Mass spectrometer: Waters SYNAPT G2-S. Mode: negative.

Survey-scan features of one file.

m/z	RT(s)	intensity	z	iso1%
736.749	793	1.2e3	-	-
432.855	793	1.1e3	-	-
584.803	793	1.1e3	-	-
129.976	793	1.0e3	-	-
542.828	793	9.8e2	-	-
196.947	793	9.2e2	-	-
470.893	793	7.2e2	-	-
612.810	793	6.7e2	-	-
516.816	793	5.9e2	-	-
350.893	793	5.4e2	-	-
818.747	793	4.7e2	-	-
790.809	793	4.7e2	-	-
434.855	793	4.2e2	-	-
265.950	793	4.1e2	-	-
337.205	793	3.9e2	-	-
125.929	793	3.8e2	-	-
801.769	793	3.8e2	-	-
182.922	793	3.7e2	-	-
803.051	793	3.4e2	-	-
844.749	793	3.3e2	-	-
349.911	793	3.2e2	-	-
518.814	793	2.9e2	-	-
808.737	793	2.9e2	-	-
782.733	793	2.4e2	-	-
824.710	793	2.1e2	-	-
763.758	793	1.8e2	-	-
841.781	797	1.2e3	1	34
694.777	797	1.0e3	-	-
351.221	797	1.0e3	-	-
526.853	797	9.8e2	-	-
722.775	797	9.8e2	-	-
554.855	797	9.6e2	-	-
846.722	797	8.9e2	-	-
322.892	797	8.8e2	-	-
334.920	797	8.6e2	-	-
538.879	797	7.9e2	-	-
474.840	797	7.6e2	-	-
764.759	797	7.5e2	-	-
780.733	797	7.3e2	-	-
848.720	797	6.9e2	-	-
515.129	797	6.8e2	-	-
606.869	797	6.6e2	-	-
738.752	797	6.3e2	-	-
502.842	797	5.6e2	-	-
628.786	797	4.8e2	-	-
680.799	797	4.8e2	-	-
376.902	797	4.7e2	-	-
642.761	797	4.5e2	-	-
826.734	797	4.2e2	-	-
544.825	797	3.7e2	-	-
460.863	797	3.0e2	-	-
843.750	797	2.9e2	-	-
297.152	797	2.1e2	-	-
104.954	801	5.3e2	-	-
712.751	801	4.0e2	-	-
288.619	809	1.6e3	-	-
150.915	809	1.3e3	-	-
136.863	809	8.1e2	-	-
324.863	809	5.6e2	-	-
164.927	814	1.7e3	-	-
280.621	814	1.6e3	-	-
184.876	814	1.0e3	-	-
168.989	814	9.6e2	-	-
166.924	814	7.0e2	-	-
186.874	814	5.3e2	-	-
246.075	817	1.1e3	-	-
245.066	817	8.3e2	-	-
229.874	817	6.9e2	-	-
173.871	817	6.0e2	-	-
261.850	817	5.8e2	-	-
265.827	817	5.1e2	-	-
232.059	817	4.7e2	-	-
148.900	817	4.6e2	-	-
258.916	817	4.5e2	-	-
326.902	817	3.9e2	-	-
416.846	817	2.8e2	-	-
304.870	817	2.1e2	-	-
384.856	817	1.8e2	-	-
350.858	822	9.7e2	-	-
206.972	822	7.9e2	-	-
149.994	822	7.0e2	-	-
459.830	822	6.2e2	-	-
407.814	822	5.7e2	-	-
391.842	822	4.5e2	-	-
339.829	822	3.3e2	-	-
375.842	822	3.2e2	-	-
311.833	822	3.2e2	-	-
378.777	822	3.2e2	-	-
330.842	822	3.1e2	-	-
152.923	822	3.1e2	-	-
274.858	822	3.0e2	-	-
303.912	822	2.9e2	-	-
508.768	822	2.9e2	-	-
524.741	822	2.7e2	-	-
611.775	822	2.6e2	-	-
309.855	822	2.6e2	-	-
227.895	822	2.3e2	-	-
566.770	822	1.8e2	-	-
341.829	822	1.6e2	-	-
307.855	825	1.5e3	-	-
167.918	825	1.1e3	-	-
263.864	825	1.1e3	-	-
488.826	825	1.0e3	-	-
149.907	825	9.4e2	-	-
225.897	825	8.4e2	-	-
218.868	825	6.8e2	-	-
605.756	825	6.0e2	-	-
618.786	825	5.1e2	-	-
196.913	825	4.7e2	-	-
260.862	825	4.3e2	-	-
178.977	825	3.9e2	-	-
147.935	825	3.7e2	-	-
550.797	825	3.6e2	-	-
395.780	825	3.6e2	-	-
394.889	825	3.5e2	-	-
279.855	825	3.5e2	-	-
531.752	825	3.5e2	-	-
437.847	825	3.4e2	-	-
456.788	825	3.3e2	-	-
369.859	825	3.1e2	-	-
496.780	825	2.7e2	-	-
502.791	825	2.7e2	-	-
498.780	825	2.6e2	-	-
469.782	825	2.6e2	-	-
153.920	825	2.5e2	-	-
427.751	825	2.4e2	-	-
473.758	825	2.3e2	-	-
174.878	825	2.3e2	-	-
291.882	829	9.7e2	-	-
143.935	829	9.7e2	-	-
294.829	829	8.6e2	-	-
329.872	829	7.8e2	-	-
482.809	829	7.6e2	-	-
233.930	829	5.9e2	-	-
463.766	829	5.3e2	-	-
418.844	829	5.2e2	-	-
241.899	829	4.7e2	-	-
359.870	829	4.7e2	-	-
595.698	829	4.6e2	-	-
290.884	829	3.9e2	-	-
285.907	829	3.8e2	-	-
624.801	829	3.8e2	-	-
354.833	829	3.4e2	-	-
631.714	829	2.9e2	-	-
190.873	829	2.9e2	-	-
324.857	829	2.7e2	-	-
227.882	829	2.7e2	-	-
205.934	829	2.7e2	-	-
408.812	829	2.6e2	-	-
452.811	829	2.3e2	-	-
660.711	829	2.0e2	-	-
203.904	829	1.9e2	-	-
546.755	829	1.9e2	-	-
393.784	829	1.7e2	-	-
341.865	829	1.6e2	-	-
492.803	833	1.1e3	-	-
163.941	833	8.5e2	-	-
161.926	833	8.1e2	-	-
117.936	833	6.9e2	-	-
278.853	833	6.9e2	-	-
427.857	833	6.5e2	-	-
237.907	833	6.1e2	-	-
556.813	833	6.0e2	-	-
307.890	833	5.2e2	-	-
428.795	833	4.2e2	-	-
495.739	833	3.9e2	-	-
162.933	833	3.5e2	-	-
527.817	833	3.5e2	-	-
340.834	833	3.5e2	-	-
445.832	833	3.4e2	-	-
346.839	833	3.4e2	-	-
537.767	833	3.2e2	-	-
250.839	833	3.0e2	-	-
410.809	833	2.4e2	-	-
506.770	833	2.3e2	-	-
197.909	833	2.3e2	-	-
349.850	833	2.2e2	-	-
466.849	833	2.2e2	-	-
423.815	833	2.2e2	-	-
448.788	833	1.3e2	-	-
245.895	837	3.9e2	-	-
560.789	837	2.7e2	-	-
542.779	837	2.2e2	-	-
264.875	837	2.1e2	-	-
692.790	837	1.9e2	-	-
261.887	837	1.7e2	-	-
363.891	837	1.6e2	-	-
146.934	842	8.0e2	-	-
388.800	842	3.9e2	-	-
491.802	842	3.1e2	-	-
331.863	842	2.7e2	-	-
410.782	842	2.6e2	-	-
210.949	842	2.3e2	-	-
430.780	842	1.7e2	-	-
686.769	842	1.6e2	-	-
241.884	845	4.8e2	-	-
244.880	845	4.1e2	-	-
433.874	845	3.8e2	-	-
357.874	845	1.7e2	-	-
575.859	845	1.2e2	-	-
